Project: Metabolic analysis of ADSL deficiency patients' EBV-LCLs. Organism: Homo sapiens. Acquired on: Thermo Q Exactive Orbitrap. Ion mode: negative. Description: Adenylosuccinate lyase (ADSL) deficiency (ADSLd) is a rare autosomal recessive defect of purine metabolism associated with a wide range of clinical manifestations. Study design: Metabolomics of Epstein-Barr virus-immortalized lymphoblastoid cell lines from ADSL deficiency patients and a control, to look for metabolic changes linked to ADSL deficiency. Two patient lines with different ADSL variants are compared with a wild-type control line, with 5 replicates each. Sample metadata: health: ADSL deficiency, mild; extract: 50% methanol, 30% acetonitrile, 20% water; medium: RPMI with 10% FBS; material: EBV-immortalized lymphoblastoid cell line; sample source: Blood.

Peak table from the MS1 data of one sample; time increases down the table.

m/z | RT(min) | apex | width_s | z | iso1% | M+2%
453.067 | 14.48 | 2.8e5 | 10 | 1 | 17 | -
96.960 | 14.48 | 1.4e5 | 47 | - | - | -
125.900 | 14.48 | 1.3e5 | 22 | - | - | -
214.833 | 14.48 | 4.9e4 | 13 | - | - | -
316.850 | 14.48 | 4.7e4 | 27 | - | - | -
94.993 | 14.52 | 2.5e5 | 14 | - | - | -
315.058 | 14.52 | 5.2e4 | 21 | - | - | -
258.892 | 14.54 | 1.1e5 | 167 | - | - | -
73.030 | 14.56 | 4.2e5 | 12 | - | - | -
78.959 | 14.56 | 3.6e5 | 6 | - | - | -
78.919 | 14.56 | 2.9e5 | 5 | - | - | -
96.978 | 14.56 | 2.1e5 | 8 | - | - | -
232.925 | 14.56 | 1.5e5 | 134 | - | - | -
114.056 | 14.58 | 2.5e5 | 112 | - | - | -
123.902 | 14.63 | 4.0e5 | 27 | - | - | -
96.977 | 14.65 | 2.6e5 | 8 | - | - | -
330.881 | 14.65 | 8.7e4 | 156 | - | - | -
346.995 | 14.65 | 5.1e4 | 14 | - | - | -
78.919 | 14.73 | 3.1e5 | 10 | - | - | -
91.040 | 14.73 | 2.8e5 | 13 | - | - | -
154.947 | 14.73 | 1.9e5 | 171 | - | - | -
174.955 | 14.73 | 9.2e4 | 195 | - | - | -
209.009 | 14.75 | 5.4e4 | 14 | - | - | -
83.036 | 14.78 | 8.5e4 | 243 | - | - | -
73.030 | 14.80 | 4.4e5 | 55 | - | - | -
76.970 | 14.82 | 2.1e5 | 9 | - | - | -
302.052 | 14.84 | 1.2e5 | 9 | - | - | -
382.822 | 14.86 | 5.0e4 | 22 | - | - | -
101.024 | 14.88 | 3.9e5 | 22 | - | - | -
76.970 | 14.92 | 2.1e5 | 21 | - | - | -
94.993 | 14.95 | 3.6e5 | 26 | - | - | -
118.918 | 14.97 | 1.0e5 | 31 | - | - | -
94.978 | 14.97 | 4.9e4 | 13 | - | - | -
122.994 | 14.99 | 4.5e4 | 64 | - | - | -
125.900 | 15.01 | 1.4e5 | 36 | - | - | -
91.040 | 15.03 | 3.0e5 | 9 | - | - | -
521.984 | 15.03 | 6.9e4 | 32 | - | - | -
99.020 | 15.07 | 5.4e4 | 170 | - | - | -
170.102 | 15.09 | 4.4e4 | 63 | - | - | -
125.900 | 15.16 | 1.1e5 | 10 | - | - | -
